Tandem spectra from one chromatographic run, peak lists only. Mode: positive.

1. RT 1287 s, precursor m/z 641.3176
Ion m/z | relative abundance
---: | ---:
337.0132 | 0.05
339.0314 | 0.07
340.0316 | 0.08
395.0908 | 0.08
396.0926 | 0.14
397.0959 | 0.06
423.3167 | 0.03
472.1263 | 0.04
525.1608 | 0.10
527.1877 | 0.05
528.1890 | 0.27
529.1913 | 0.35
578.1252 | 0.03
583.2507 | 0.04
584.2515 | 0.35
585.2538 | 1.00
641.3182 | 0.11

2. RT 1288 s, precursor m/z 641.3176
Ion m/z | relative abundance
---: | ---:
528.0982 | 0.03
529.1631 | 0.04
584.2466 | 0.66
585.3484 | 1.00
586.2762 | 0.03
632.2777 | 0.04

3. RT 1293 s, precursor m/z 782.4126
Ion m/z | relative abundance
---: | ---:
184.1344 | 0.06
217.0852 | 0.26
267.1234 | 0.13
312.9189 | 0.12
319.0239 | 0.06
392.3275 | 0.09
434.1173 | 0.04
518.0135 | 0.24
599.6794 | 0.31
630.4639 | 0.14
659.3722 | 0.36
660.4301 | 0.49
661.3524 | 0.28
681.3138 | 0.09
696.1575 | 0.05
697.2181 | 0.15
700.2444 | 0.42
719.1064 | 0.23
722.3350 | 0.04
723.6261 | 1.00
726.4518 | 0.21
730.3981 | 0.30
738.2919 | 0.41
752.3387 | 0.15
756.6859 | 0.16
760.7075 | 0.16

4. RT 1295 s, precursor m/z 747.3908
Ion m/z | relative abundance
---: | ---:
184.0311 | 1.00
312.1183 | 0.08
339.1839 | 0.16
347.2449 | 0.07
429.2917 | 0.11
463.2546 | 0.82
466.7771 | 0.13
478.1497 | 0.07
484.3745 | 0.15
487.0839 | 0.07
529.0197 | 0.11
541.5376 | 0.11
547.5013 | 0.08
549.4139 | 0.12
561.6482 | 0.15
601.5708 | 0.08
607.2091 | 0.28
628.8892 | 0.13
644.1295 | 0.14
646.7497 | 0.13
649.6447 | 0.09
659.4878 | 0.14
660.3599 | 0.19
662.3676 | 0.44
663.4775 | 0.11
679.0542 | 0.19
689.2277 | 0.12
690.4709 | 0.31
692.4261 | 0.19
718.1630 | 0.16
718.8242 | 0.16
720.2728 | 0.27
729.4061 | 0.08
730.5518 | 0.31
741.5970 | 0.16
745.1641 | 0.23

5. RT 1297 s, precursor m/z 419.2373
Ion m/z | relative abundance
---: | ---:
74.9613 | 0.07
117.0012 | 0.39
221.1148 | 0.14
292.1212 | 0.11
296.3451 | 0.12
297.1837 | 0.71
328.9928 | 0.06
363.3813 | 0.09
373.3108 | 0.09
375.0334 | 0.23
376.2650 | 0.36
383.2865 | 0.12
401.3042 | 1.00
402.4447 | 0.54
403.1223 | 0.19
408.9317 | 0.12

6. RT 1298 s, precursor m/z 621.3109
Ion m/z | relative abundance
---: | ---:
297.1865 | 0.03
353.1898 | 0.72
509.2086 | 0.05
565.3110 | 1.00

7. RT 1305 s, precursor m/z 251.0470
Ion m/z | relative abundance
---: | ---:
98.9813 | 0.07
113.0403 | 0.06
117.1271 | 0.13
123.1537 | 0.17
135.1411 | 0.07
149.1260 | 0.09
151.0574 | 0.07
155.1447 | 0.04
167.1046 | 0.05
175.0536 | 0.78
177.1476 | 0.08
178.1473 | 0.05
191.0339 | 0.16
192.1865 | 0.04
194.1916 | 0.05
196.2019 | 0.04
205.1131 | 0.10
209.0699 | 0.16
215.1396 | 0.26
222.9958 | 0.05
233.2223 | 1.00
234.2304 | 0.07

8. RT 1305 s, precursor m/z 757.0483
Ion m/z | relative abundance
---: | ---:
101.0055 | 0.04
146.9808 | 0.05
161.9345 | 0.04
184.0728 | 0.49
307.0876 | 0.04
310.2461 | 0.04
311.3651 | 0.05
315.3496 | 0.05
410.6707 | 0.04
479.8705 | 0.05
525.1759 | 0.05
580.5404 | 0.04
757.0469 | 1.00

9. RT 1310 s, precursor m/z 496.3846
Ion m/z | relative abundance
---: | ---:
104.0997 | 0.05
184.0596 | 0.04
435.3103 | 0.04
478.3925 | 0.20
479.4005 | 1.00

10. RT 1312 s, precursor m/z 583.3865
Ion m/z | relative abundance
---: | ---:
163.1116 | 0.03
219.1740 | 1.00
394.0891 | 0.04
395.0913 | 0.04
526.1826 | 0.04
527.1855 | 0.15

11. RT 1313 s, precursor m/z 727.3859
Ion m/z | relative abundance
---: | ---:
108.8976 | 0.06
119.1392 | 0.07
140.0818 | 0.07
155.8283 | 0.07
184.0736 | 0.15
191.1418 | 0.08
195.9589 | 0.07
200.7901 | 0.07
200.9571 | 0.06
219.1754 | 0.09
253.9954 | 0.07
280.0608 | 0.07
369.1809 | 0.42
447.4680 | 0.07
456.2608 | 0.06
525.1587 | 0.09
557.2072 | 0.18
613.2668 | 0.84
669.3298 | 1.00
700.2150 | 0.12

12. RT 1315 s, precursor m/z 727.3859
Ion m/z | relative abundance
---: | ---:
628.4808 | 0.05
667.6147 | 0.06
669.3173 | 1.00
709.3690 | 0.04
718.1302 | 0.04
727.3823 | 0.16

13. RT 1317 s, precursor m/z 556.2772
Ion m/z | relative abundance
---: | ---:
125.1231 | 0.04
139.0819 | 0.06
153.0896 | 0.04
167.1812 | 0.04
199.0488 | 0.06
223.1399 | 0.63
255.1007 | 0.03
269.0810 | 0.08
283.2193 | 0.24
297.1385 | 0.17
311.0979 | 0.21
313.1106 | 0.04
325.2018 | 0.18
339.1942 | 0.04
371.2709 | 0.03
380.1341 | 0.04
381.2167 | 1.00
537.6573 | 0.03
539.2144 | 0.91
547.8562 | 0.04

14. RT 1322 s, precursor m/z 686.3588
Ion m/z | relative abundance
---: | ---:
294.3481 | 0.07
341.1267 | 0.12
342.1374 | 0.07
355.1084 | 0.21
356.1385 | 0.14
357.1479 | 0.10
416.3411 | 0.05
417.9597 | 0.06
429.1708 | 0.42
430.1262 | 0.32
431.1233 | 1.00
444.3419 | 0.06
459.3040 | 0.16
468.1914 | 0.10
471.4082 | 0.07
496.3106 | 0.05
500.9222 | 0.08
524.3573 | 0.18
556.3167 | 0.05
565.6544 | 0.16
588.5264 | 0.06
601.2632 | 0.17
613.1855 | 0.07
614.1912 | 0.06
621.4514 | 0.05
627.5333 | 0.20
628.2192 | 0.08
630.3203 | 0.21
637.6831 | 0.06
642.2878 | 0.18
643.4052 | 0.08
650.4637 | 0.09
668.7805 | 0.16
669.5799 | 0.40
676.8766 | 0.06
678.5710 | 0.11

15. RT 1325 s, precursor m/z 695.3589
Ion m/z | relative abundance
---: | ---:
299.1315 | 0.08
312.1911 | 0.09
340.2907 | 0.10
345.1405 | 0.12
356.1102 | 0.11
371.2168 | 0.08
407.3809 | 0.12
417.4245 | 0.18
425.0896 | 0.08
453.0914 | 0.09
456.3159 | 0.12
457.1063 | 0.08
465.0099 | 0.08
466.3097 | 0.11
517.1747 | 0.08
535.3693 | 0.09
555.4791 | 0.11
564.3920 | 0.08
592.4071 | 0.08
594.5467 | 0.10
597.7278 | 0.11
610.3332 | 1.00
622.3600 | 0.17
632.1683 | 0.13
634.0399 | 0.08
635.4074 | 0.37
637.2864 | 0.23
639.1096 | 0.15
650.5173 | 0.17
651.5244 | 0.43
659.7499 | 0.26
664.5223 | 0.12
667.5900 | 0.08
676.5760 | 0.07
677.3824 | 0.44
691.7675 | 0.11

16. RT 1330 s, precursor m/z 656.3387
Ion m/z | relative abundance
---: | ---:
255.9753 | 0.21
279.1788 | 0.22
297.2122 | 0.19
301.3133 | 0.11
311.2042 | 0.18
315.1461 | 0.13
341.1784 | 0.14
375.4092 | 0.19
380.3230 | 0.17
403.1331 | 0.16
428.2801 | 0.11
441.7296 | 0.21
453.0640 | 0.15
481.5449 | 0.16
502.1869 | 0.17
537.2162 | 0.13
538.3770 | 0.15
544.3025 | 0.17
547.4484 | 0.12
550.2354 | 0.20
565.2153 | 0.33
566.0056 | 0.28
568.6236 | 0.13
571.3911 | 0.45
580.0028 | 0.13
582.6265 | 0.11
585.1688 | 0.13
595.4301 | 0.26
597.7612 | 0.15
600.3244 | 0.70
612.0462 | 0.11
620.0051 | 0.11
638.5019 | 1.00
639.4609 | 0.85
641.0211 | 0.32
646.7518 | 0.29

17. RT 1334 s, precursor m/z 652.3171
Ion m/z | relative abundance
---: | ---:
171.1474 | 0.09
212.9943 | 0.16
309.2662 | 0.11
314.2614 | 0.10
327.2506 | 0.06
330.3477 | 0.07
335.1900 | 0.06
411.1050 | 0.09
434.4017 | 0.05
441.4087 | 0.09
464.4221 | 0.15
478.2732 | 0.10
505.5179 | 0.22
506.3490 | 0.17
509.1921 | 0.07
510.9482 | 0.12
518.5238 | 0.11
539.3606 | 0.05
540.5735 | 0.13
546.1088 | 0.15
547.3536 | 0.11
548.0512 | 0.09
554.3669 | 0.07
567.3621 | 0.53
570.2180 | 0.22
592.4969 | 0.21
595.3525 | 0.21
596.3853 | 0.36
606.3629 | 0.07
618.3329 | 0.11
620.4610 | 0.11
633.6208 | 0.09
635.2813 | 1.00
635.9376 | 0.12
638.9514 | 0.18
650.3264 | 0.15

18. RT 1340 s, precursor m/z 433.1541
Ion m/z | relative abundance
---: | ---:
98.9842 | 1.00
208.9527 | 0.25
210.9497 | 0.31
212.9461 | 0.03
244.9967 | 0.06
320.9182 | 0.05
321.0284 | 0.10
322.9163 | 0.04
377.0913 | 0.40
433.1523 | 0.33

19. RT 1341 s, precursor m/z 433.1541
Ion m/z | relative abundance
---: | ---:
208.8584 | 0.07
210.9740 | 0.06
318.9947 | 0.08
320.8876 | 0.55
322.8810 | 0.41
377.0595 | 1.00
415.3162 | 0.04

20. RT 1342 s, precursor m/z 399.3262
Ion m/z | relative abundance
---: | ---:
95.0856 | 0.09
97.0648 | 0.84
107.0856 | 0.06
109.0648 | 1.00
109.1012 | 0.14
111.0440 | 0.06
121.1011 | 0.09
123.0804 | 0.11
123.1168 | 0.07
127.1117 | 0.13
129.0546 | 0.04
133.1010 | 0.06
135.1166 | 0.11
145.1011 | 0.05
147.1166 | 0.06
149.1323 | 0.08
159.1167 | 0.08
161.1324 | 0.07
163.1478 | 0.05
173.1324 | 0.05
175.1479 | 0.05
177.1271 | 0.07
177.1637 | 0.05
189.1634 | 0.06
199.0726 | 0.13
203.1788 | 0.06
253.1945 | 0.05
269.1895 | 0.06
271.2053 | 0.12
295.2415 | 0.06
299.2366 | 0.05
309.2786 | 0.08
313.2522 | 0.06
363.3043 | 0.05
381.3150 | 0.37
399.3297 | 0.86

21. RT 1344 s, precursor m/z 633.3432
Ion m/z | relative abundance
---: | ---:
141.0951 | 0.23
183.2141 | 0.26
184.0258 | 0.11
194.9418 | 0.18
229.1023 | 0.13
234.9597 | 0.13
265.2393 | 0.33
293.3122 | 0.22
295.3018 | 0.10
297.1552 | 0.17
319.1043 | 0.12
321.3701 | 0.41
327.2738 | 0.14
350.2793 | 0.13
355.6907 | 0.11
391.1824 | 0.10
414.4628 | 0.31
415.3252 | 0.10
417.3490 | 0.09
425.0422 | 0.21
436.4451 | 0.14
463.4121 | 0.24
477.3640 | 0.18
513.3643 | 0.13
530.3021 | 0.18
535.1990 | 0.09
548.4827 | 0.40
549.4602 | 0.19
551.1312 | 0.12
577.4913 | 1.00
589.9800 | 0.14
598.6473 | 0.10
601.2922 | 0.56
604.1435 | 0.16
615.4207 | 0.69
616.4551 | 0.16

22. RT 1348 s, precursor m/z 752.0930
Ion m/z | relative abundance
---: | ---:
115.0753 | 0.44
125.0596 | 0.03
133.0853 | 0.03
143.0702 | 1.00
171.0649 | 0.32
184.0740 | 0.05
562.2557 | 0.03
639.2332 | 0.03
647.0502 | 0.08
653.4920 | 0.21
654.4926 | 0.09

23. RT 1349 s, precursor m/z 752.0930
Ion m/z | relative abundance
---: | ---:
170.9781 | 0.07
562.3522 | 0.04
653.5540 | 0.15
695.4192 | 0.05
733.7200 | 0.07
735.0527 | 1.00

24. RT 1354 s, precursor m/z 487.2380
Ion m/z | relative abundance
---: | ---:
109.9450 | 0.03
128.9536 | 0.03
146.9819 | 0.36
148.8606 | 0.03
153.0680 | 0.09
159.0800 | 0.08
174.1141 | 0.04
188.8267 | 0.04
193.0408 | 0.05
213.1622 | 0.07
215.1427 | 0.27
217.0995 | 0.05
223.0516 | 0.52
226.7984 | 0.04
235.1091 | 0.06
236.1725 | 0.03
241.1945 | 0.06
243.1748 | 0.06
271.2053 | 0.44
279.1145 | 0.53
281.0676 | 0.07
297.1235 | 0.15
299.0825 | 0.05
319.1088 | 0.21
335.1780 | 0.18
341.3042 | 0.21
375.1121 | 0.26
375.1714 | 1.00
396.7120 | 0.03
431.1745 | 0.92
443.2520 | 0.07
444.2514 | 0.06

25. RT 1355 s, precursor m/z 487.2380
Ion m/z | relative abundance
---: | ---:
147.0579 | 0.03
215.1457 | 0.07
235.1114 | 0.03
241.1817 | 0.17
271.1671 | 0.15
280.9159 | 0.07
325.3730 | 0.03
335.1412 | 0.20
353.2256 | 0.04
375.2332 | 0.16
402.0455 | 0.05
427.2595 | 0.05
429.2488 | 0.05
431.1698 | 1.00
432.1483 | 0.05
443.2659 | 0.06
444.3285 | 0.03
445.2134 | 0.03
455.4344 | 0.03
468.2451 | 0.03
469.3401 | 0.21
470.3544 | 0.05

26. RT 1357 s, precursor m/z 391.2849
Ion m/z | relative abundance
---: | ---:
133.0425 | 0.05
148.9984 | 0.66
166.9669 | 0.20
177.1309 | 0.03
195.2097 | 0.16
251.0628 | 0.37
261.1725 | 0.22
279.2036 | 1.00
285.2653 | 0.07
345.3584 | 0.04
373.4440 | 0.12

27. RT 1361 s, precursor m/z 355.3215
Ion m/z | relative abundance
---: | ---:
103.1167 | 0.05
127.0911 | 0.55
151.1620 | 0.06
152.0270 | 0.04
175.2272 | 0.09
176.1664 | 0.18
181.0510 | 0.07
191.1807 | 0.06
199.1432 | 0.05
237.0042 | 0.05
245.2220 | 0.07
247.3076 | 0.04
255.1438 | 0.05
267.0170 | 0.68
268.0229 | 0.08
273.1278 | 0.06
276.1785 | 0.04
277.2021 | 0.10
281.1680 | 0.05
292.3611 | 0.04
295.1562 | 0.95
296.2245 | 0.13
299.1107 | 0.16
309.3000 | 0.09
320.3032 | 0.04
337.2213 | 1.00
338.3975 | 0.42
339.1407 | 0.13
346.7632 | 0.07

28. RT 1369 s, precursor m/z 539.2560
Ion m/z | relative abundance
---: | ---:
159.0152 | 0.37
174.9458 | 0.12
231.0246 | 0.31
253.0778 | 0.16
483.1988 | 1.00

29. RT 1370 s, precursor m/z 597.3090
Ion m/z | relative abundance
---: | ---:
198.0733 | 0.16
212.9478 | 0.12
239.1552 | 0.19
267.9632 | 0.13
277.3151 | 0.17
279.2419 | 0.23
281.1676 | 0.10
283.8881 | 0.39
308.0411 | 0.19
353.1597 | 0.22
373.2445 | 0.12
378.2754 | 0.53
379.3344 | 0.29
387.1270 | 0.78
391.3807 | 0.10
437.5088 | 0.12
439.1202 | 0.14
449.2649 | 0.15
455.2633 | 0.33
470.9117 | 0.37
476.8381 | 0.13
480.1495 | 0.10
499.3788 | 0.26
501.3242 | 0.14
527.2345 | 0.30
539.3561 | 0.39
540.1611 | 0.13
541.2657 | 0.46
551.3885 | 0.35
555.4274 | 0.25
560.7368 | 0.12
561.6910 | 0.32
578.0244 | 0.32
579.5372 | 1.00
580.3596 | 0.28
583.1960 | 0.27

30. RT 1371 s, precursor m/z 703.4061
Ion m/z | relative abundance
---: | ---:
184.1149 | 0.31
239.2635 | 0.15
251.0869 | 0.10
266.1017 | 0.10
270.3341 | 0.11
313.3405 | 0.09
364.3195 | 0.09
485.4497 | 0.11
501.1065 | 0.15
503.4064 | 0.24
524.0594 | 0.13
526.5579 | 0.13
544.2300 | 0.11
552.9430 | 0.08
571.7189 | 0.10
599.3417 | 0.14
600.3092 | 0.15
615.8112 | 0.10
618.0425 | 0.14
619.4166 | 0.10
630.4360 | 0.12
638.2800 | 0.12
640.0779 | 0.14
642.5155 | 0.31
643.5439 | 0.13
644.4954 | 0.15
646.2734 | 0.14
659.2641 | 0.11
667.5723 | 0.19
668.8734 | 0.08
670.5632 | 0.09
671.6469 | 0.47
677.3904 | 0.10
682.8431 | 0.22
685.6246 | 1.00
686.4695 | 0.42

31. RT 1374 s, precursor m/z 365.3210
Ion m/z | relative abundance
---: | ---:
147.0191 | 0.11
149.0645 | 0.09
159.0385 | 0.20
161.0565 | 0.26
163.0923 | 0.09
173.1045 | 0.10
175.0693 | 0.12
185.1679 | 0.17
187.1112 | 0.16
189.1069 | 0.12
191.0623 | 0.08
199.0684 | 0.18
201.1065 | 0.35
203.1154 | 0.19
205.1803 | 0.08
211.1720 | 0.09
213.0960 | 0.23
215.1699 | 0.15
217.1676 | 0.17
227.1245 | 0.16
229.1258 | 0.18
231.2327 | 0.12
239.2136 | 0.12
241.1476 | 0.24
243.1820 | 0.12
253.1349 | 0.29
255.1559 | 1.00
257.1390 | 0.11
267.1191 | 0.11
269.2126 | 0.29
281.2445 | 0.19
283.3041 | 0.45
295.2150 | 0.21
309.2860 | 0.44
323.2552 | 0.12
347.2667 | 0.19

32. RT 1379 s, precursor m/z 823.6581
Ion m/z | relative abundance
---: | ---:
184.0289 | 0.02
220.0508 | 0.03
301.1995 | 0.02
401.4744 | 0.03
483.1355 | 0.07
503.2891 | 0.03
505.3046 | 0.03
557.5188 | 0.04
560.2942 | 0.03
567.2142 | 0.06
568.2385 | 0.02
583.4165 | 0.07
634.6259 | 0.02
638.9823 | 0.05
663.2605 | 0.02
671.4843 | 0.03
675.2388 | 0.03
677.7882 | 0.03
706.2373 | 0.03
709.3986 | 0.06
725.6976 | 0.07
728.1783 | 0.06
738.5665 | 0.03
741.3840 | 0.05
749.4330 | 0.02
752.6003 | 0.03
761.8203 | 0.03
764.7645 | 0.05
765.7384 | 0.15
779.4337 | 0.03
781.3135 | 0.03
792.3053 | 0.06
805.5758 | 0.13
807.7422 | 0.02
819.8796 | 0.02
823.6573 | 1.00

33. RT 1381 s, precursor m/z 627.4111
Ion m/z | relative abundance
---: | ---:
168.7882 | 0.06
208.2468 | 0.06
213.9242 | 0.06
219.1738 | 1.00
228.9976 | 0.07
283.2614 | 0.07
304.9452 | 0.12
334.0509 | 0.05
348.8803 | 0.07
366.8828 | 0.12
438.6765 | 0.06
450.9775 | 0.44
540.8821 | 0.10

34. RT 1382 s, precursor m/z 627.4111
Ion m/z | relative abundance
---: | ---:
147.0129 | 0.16
175.0868 | 0.23
219.1006 | 0.41
250.2874 | 0.16
270.2069 | 0.08
341.3989 | 1.00
346.0128 | 0.16
355.1452 | 0.09
399.3738 | 0.14
425.9742 | 0.22
429.2480 | 0.14
433.2105 | 0.15
439.4633 | 0.10
451.1082 | 0.11
482.4599 | 0.11
498.0222 | 0.16
507.2199 | 0.14
510.3991 | 0.14
521.3219 | 0.18
538.4257 | 0.13
539.3685 | 0.11
542.0405 | 0.26
543.0267 | 0.12
545.4086 | 0.12
553.3058 | 0.07
565.6300 | 0.07
566.3252 | 0.10
571.3136 | 0.17
583.4699 | 0.15
584.9115 | 0.32
587.5146 | 0.21
591.5818 | 0.32
596.2971 | 0.16
599.1670 | 0.10
609.5520 | 0.70
617.9008 | 0.14

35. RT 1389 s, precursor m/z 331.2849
Ion m/z | relative abundance
---: | ---:
203.1288 | 0.06
231.2909 | 0.03
252.9799 | 0.10
254.9699 | 0.11
267.2281 | 0.05
271.1416 | 0.04
285.1907 | 0.04
303.2964 | 0.05
313.2639 | 1.00

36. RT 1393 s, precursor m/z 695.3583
Ion m/z | relative abundance
---: | ---:
185.0380 | 0.33
257.2836 | 0.24
341.8252 | 0.62
386.2675 | 0.29
390.9934 | 0.43
439.1783 | 0.35
449.2676 | 0.28
487.3407 | 0.27
489.2176 | 0.39
507.5075 | 0.37
511.5327 | 0.26
543.2429 | 0.79
577.2756 | 0.23
578.0123 | 0.22
593.1026 | 0.40
597.4659 | 0.90
599.1913 | 0.63
601.3702 | 0.48
610.3937 | 0.63
613.3221 | 0.27
621.4403 | 0.51
622.2682 | 0.63
630.1800 | 0.22
634.2296 | 0.26
635.3743 | 1.00
636.8856 | 0.62
639.2603 | 0.90
651.1142 | 0.37
652.0454 | 0.75
654.4458 | 0.23
659.1294 | 0.34
676.7220 | 0.75
677.6274 | 0.87
678.5350 | 0.87
685.7173 | 0.47
686.6417 | 1.00

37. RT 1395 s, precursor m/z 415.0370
Ion m/z | relative abundance
---: | ---:
227.1552 | 0.05
302.2099 | 0.05
325.3283 | 0.05
326.9189 | 1.00
329.7953 | 0.03
351.3838 | 0.22
352.3622 | 0.03
355.2556 | 0.10
359.3013 | 0.03
396.4579 | 0.07
397.3456 | 0.29
399.2146 | 0.04

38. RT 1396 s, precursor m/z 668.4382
Ion m/z | relative abundance
---: | ---:
184.0136 | 0.11
254.0460 | 0.07
310.3365 | 0.07
311.3063 | 0.18
337.3129 | 0.08
338.1581 | 0.10
369.3568 | 0.20
432.4023 | 0.08
441.2351 | 0.15
478.5840 | 0.10
536.6037 | 0.17
549.9363 | 0.07
557.4280 | 0.09
572.2389 | 0.18
583.1821 | 0.35
588.1167 | 0.08
594.4296 | 0.07
595.1854 | 0.07
596.3047 | 0.09
607.2845 | 0.15
608.3021 | 0.29
609.3096 | 0.14
610.0739 | 0.07
612.4187 | 0.10
613.3468 | 1.00
624.5560 | 0.08
631.6360 | 0.07
632.2506 | 0.10
633.3157 | 0.08
637.1250 | 0.18
638.1793 | 0.13
640.6224 | 0.07
650.4084 | 0.74
651.3871 | 0.21
659.4321 | 0.24
661.2062 | 0.16

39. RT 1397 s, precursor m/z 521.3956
Ion m/z | relative abundance
---: | ---:
167.0280 | 0.09
207.0826 | 0.11
221.0386 | 0.05
265.0939 | 0.05
269.1819 | 0.06
283.1465 | 0.39
295.1973 | 0.16
297.1910 | 0.06
309.1846 | 0.25
313.1160 | 0.20
321.0913 | 0.07
323.2027 | 0.12
327.1550 | 0.41
333.2482 | 0.07
349.2569 | 0.05
395.3806 | 0.06
399.3501 | 0.10
401.3235 | 0.11
415.1412 | 0.06
425.3368 | 0.09
427.2882 | 0.06
443.3022 | 0.07
445.1822 | 0.06
447.4034 | 0.05
459.4665 | 0.06
461.2500 | 0.47
462.2202 | 0.18
463.2310 | 0.12
465.3300 | 0.07
475.1514 | 0.05
481.2469 | 0.07
485.4517 | 0.13
503.3405 | 1.00
504.4143 | 0.42
505.2435 | 0.06
512.9847 | 0.15

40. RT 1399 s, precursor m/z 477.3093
Ion m/z | relative abundance
---: | ---:
239.0438 | 0.07
293.2519 | 0.09
301.3568 | 0.11
324.3885 | 0.04
343.1881 | 0.04
345.2683 | 0.10
361.2671 | 0.04
366.1221 | 0.05
370.7851 | 0.05
372.3182 | 0.06
373.2040 | 0.06
378.1460 | 0.07
379.1666 | 0.05
392.3185 | 0.05
394.3103 | 0.07
395.2770 | 0.05
403.3766 | 0.11
404.3513 | 0.11
416.2945 | 0.09
417.2449 | 0.31
418.1148 | 0.05
419.2719 | 0.21
420.3447 | 0.05
421.3874 | 0.08
427.3383 | 0.05
431.4826 | 0.11
432.4699 | 0.13
433.4200 | 0.17
434.2481 | 0.05
441.2935 | 0.20
445.4242 | 0.04
447.2427 | 0.09
450.1841 | 0.08
459.3123 | 0.85
460.3737 | 1.00
461.0616 | 0.06

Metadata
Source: Homo sapiens
MS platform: LTQ Orbitrap Velos
Study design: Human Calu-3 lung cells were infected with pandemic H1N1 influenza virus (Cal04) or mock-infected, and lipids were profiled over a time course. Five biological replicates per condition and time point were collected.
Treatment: mock infection
Method: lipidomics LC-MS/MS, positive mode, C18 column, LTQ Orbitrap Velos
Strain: Calu-3
Extract: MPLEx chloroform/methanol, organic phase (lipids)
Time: 12 h
Material: cultured lung cells, lipid extract
Title: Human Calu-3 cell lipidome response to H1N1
